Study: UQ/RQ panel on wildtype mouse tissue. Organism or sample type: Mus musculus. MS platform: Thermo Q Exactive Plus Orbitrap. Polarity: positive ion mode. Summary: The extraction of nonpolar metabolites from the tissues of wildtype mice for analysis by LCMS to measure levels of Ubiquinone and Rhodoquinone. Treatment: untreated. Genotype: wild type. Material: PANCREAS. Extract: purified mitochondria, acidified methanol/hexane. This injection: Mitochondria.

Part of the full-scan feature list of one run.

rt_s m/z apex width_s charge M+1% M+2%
161 903.566 3.3e4 8 - - -
161 844.624 2.3e4 1 - - -
161 836.216 2.5e4 9 - - -
161 803.649 3.3e4 9 - - -
161 719.558 2.3e4 8 - - -
161 869.568 2.3e4 1 - - -
161 885.750 2.1e4 8 - - -
162 828.535 3.4e4 4 - - -
162 884.538 2.2e4 2 - - -
162 600.512 4.3e4 39 - - -
162 846.540 3.0e4 1 1 58 -
162 854.587 2.7e4 3 - - -
163 862.530 5.6e4 7 - - -
163 886.552 3.6e4 10 - - -
163 846.551 3.0e4 2 - - -
163 822.533 2.4e4 2 - - -
163 932.505 2.1e4 2 - - -
163 753.567 2.8e4 10 - - -
163 718.547 3.0e4 1 - - -
163 860.528 7.2e4 4 - - -
163 834.594 6.9e4 1 - - -
163 820.600 2.7e4 5 - - -
164 844.615 3.5e4 7 - - -
164 957.525 2.4e4 22 - - -
165 864.532 2.6e4 6 - - -
165 645.516 2.5e4 1 - - -
165 758.229 6.9e4 10 - - -
165 718.552 3.0e4 2 - - -
165 912.584 2.8e4 5 - - -
165 828.513 2.6e4 1 - - -
165 890.616 3.3e4 5 - - -
165 815.703 6.7e4 2 - - -
165 842.562 6.4e4 11 - - -
165 749.609 3.3e4 2 - - -
166 776.552 4.6e4 10 - - -
166 834.252 2.2e4 4 - - -
166 852.569 2.1e4 1 - - -
166 942.485 2.4e4 5 - - -
166 836.283 2.2e4 4 - - -
167 903.592 3.5e4 4 - - -
167 864.546 2.2e4 1 - - -
167 879.585 2.2e4 1 - - -
167 631.559 2.3e4 13 - - -
167 645.519 2.9e4 9 - - -
167 822.539 2.4e4 2 - - -
167 846.537 3.3e4 1 - - -
167 852.556 2.4e4 1 - - -
168 929.566 2.1e4 2 - - -
168 931.515 4.0e4 6 1 63 -
168 815.685 7.2e4 2 - - -
168 846.546 2.9e4 1 - - -
168 879.599 2.8e4 2 - - -
168 912.584 2.6e4 1 - - -
168 892.485 2.1e4 7 - - -
169 877.560 4.6e4 9 - - -
169 863.543 4.0e4 11 - - -
169 931.522 3.7e4 1 - - -
169 880.512 4.5e4 9 - - -
169 630.542 4.3e4 1 - - -
169 773.627 3.2e4 2 - - -
169 920.556 2.2e4 3 - - -
169 777.549 2.3e4 2 - - -
169 946.576 4.0e4 3 - - -
169 926.520 3.4e4 82 - - -
169 803.654 2.7e4 2 - - -
169 820.610 2.5e4 2 - - -
169 942.491 3.1e4 9 - - -
169 820.590 2.7e4 4 - - -
170 801.558 3.2e4 2 - - -
170 912.557 2.5e4 4 - - -
170 862.546 5.0e4 3 - - -
170 789.313 2.2e4 2 - - -
170 771.592 4.1e4 2 - - -
170 886.552 3.5e4 5 - - -
170 722.597 2.3e4 3 - - -
170 920.546 2.1e4 4 - - -
171 802.646 4.8e4 2 1 58 -
171 737.584 3.4e4 12 - - -
171 749.625 6.7e4 11 - - -
171 798.548 6.0e4 2 - - -
171 879.593 5.6e4 8 - - -
171 892.469 2.2e4 3 - - -
171 903.752 2.1e4 11 - - -
171 703.547 2.1e4 11 - - -
172 931.516 3.8e4 8 - - -
172 823.524 3.2e4 2 - - -
172 870.552 2.6e4 5 - - -
172 697.468 2.5e4 2 - - -
172 875.484 4.3e4 5 - - -
172 846.539 4.2e4 3 - - -
172 927.514 2.2e4 3 - - -
172 933.535 2.2e4 13 - - -
172 789.862 2.1e4 2 - - -
172 631.496 5.1e4 1 - - -
172 754.538 4.3e4 2 - - -
172 731.601 4.2e4 7 - - -
172 740.544 2.6e4 4 - - -
172 914.757 2.5e4 7 - - -
172 665.458 2.4e4 9 - - -
172 687.415 2.2e4 6 - - -
172 872.564 7.0e4 13 - - -
172 759.215 4.2e4 3 - - -
172 950.750 3.3e4 7 - - -
172 709.512 2.4e4 7 - - -
172 728.557 2.3e4 11 - - -
172 864.665 5.9e4 1 - - -
172 822.527 5.8e4 6 - - -
172 881.494 5.0e4 124 - - -
172 718.566 4.3e4 12 - - -
172 846.531 4.3e4 2 - - -
172 725.513 2.5e4 6 - - -
172 777.564 2.5e4 7 - - -
172 932.515 2.4e4 1 - - -
172 885.747 2.4e4 9 - - -
172 659.461 2.4e4 5 - - -
172 794.592 7.5e4 8 - - -
172 788.920 6.2e4 12 1 50 -
172 819.596 5.5e4 207 - - -
172 772.516 3.2e4 2 - - -
173 767.570 7.2e4 16 - - -
173 650.515 4.9e4 6 - - -
173 810.912 4.6e4 5 - - -
173 848.540 4.4e4 4 - - -
173 825.623 2.4e4 3 - - -
173 894.691 2.4e4 9 - - -
173 896.708 7.3e4 5 1 53 -
173 824.631 5.1e4 3 - - -
173 799.533 4.9e4 6 - - -
173 810.280 4.4e4 4 - - -
173 975.755 2.3e4 4 - - -
173 724.515 2.1e4 2 - - -
173 873.573 4.7e4 12 - - -
173 608.489 3.4e4 5 - - -
173 953.775 2.6e4 11 - - -
173 862.615 6.0e4 5 - - -
173 877.566 4.2e4 1 - - -
173 842.538 5.0e4 2 - - -
173 751.532 3.0e4 3 - - -
173 851.561 2.3e4 7 - - -
173 852.567 6.7e4 8 1 42 54
173 771.601 5.8e4 6 - - -
173 631.495 5.1e4 2 - - -
173 803.520 4.1e4 2 - - -
173 810.849 3.8e4 4 - - -
173 762.888 3.2e4 1 - - -
173 844.606 2.6e4 8 - - -
173 797.597 7.2e4 4 - - -
173 875.497 3.0e4 1 - - -
173 976.769 2.7e4 7 - - -
173 697.475 2.2e4 4 - - -
174 754.542 4.4e4 5 - - -
174 870.553 2.4e4 4 - - -
174 849.544 2.3e4 2 - - -
174 854.583 3.9e4 8 - - -
174 795.589 3.9e4 3 - - -
174 868.538 3.9e4 6 - - -
174 848.552 3.7e4 1 - - -
174 773.634 3.6e4 5 - - -
174 898.723 3.2e4 7 - - -
174 603.461 2.6e4 5 - - -
174 847.548 2.4e4 4 - - -
174 607.485 6.9e4 6 - - -
174 842.548 5.0e4 1 - - -
174 825.619 2.9e4 1 - - -
174 762.225 2.3e4 2 - - -
174 866.679 5.0e4 7 - - -
174 600.504 3.5e4 2 - - -
174 772.614 6.0e4 6 - - -
174 946.575 3.2e4 1 - - -
174 867.661 2.3e4 4 - - -
174 758.218 4.8e4 5 - - -
174 824.632 4.7e4 2 - - -
174 952.774 3.8e4 10 - - -
175 850.555 4.6e4 13 - - -
175 733.562 3.4e4 12 - - -
175 789.862 2.2e4 5 - - -
175 601.514 2.5e4 3 - - -
175 940.538 2.1e4 5 - - -
175 880.513 5.6e4 21 - - -
175 776.559 4.3e4 4 - - -
176 802.645 4.6e4 4 - - -
176 932.518 2.2e4 5 - - -
176 829.552 2.5e4 2 - - -
176 777.549 2.3e4 1 - - -
176 866.657 3.3e4 2 - - -
176 946.577 3.1e4 4 - - -
176 912.556 2.5e4 5 - - -
176 846.552 2.8e4 2 - - -
177 854.587 2.7e4 3 - - -
177 828.543 3.3e4 1 - - -
177 820.589 2.8e4 4 - - -
177 912.583 2.8e4 16 - - -
178 856.601 3.5e4 1 - - -
178 907.613 4.5e4 7 - - -
178 942.485 2.5e4 1 - - -
178 879.583 2.3e4 1 - - -
178 828.528 2.8e4 1 - - -
178 860.530 6.2e4 3 - - -
179 884.537 2.5e4 4 - - -
179 822.545 2.2e4 1 - - -
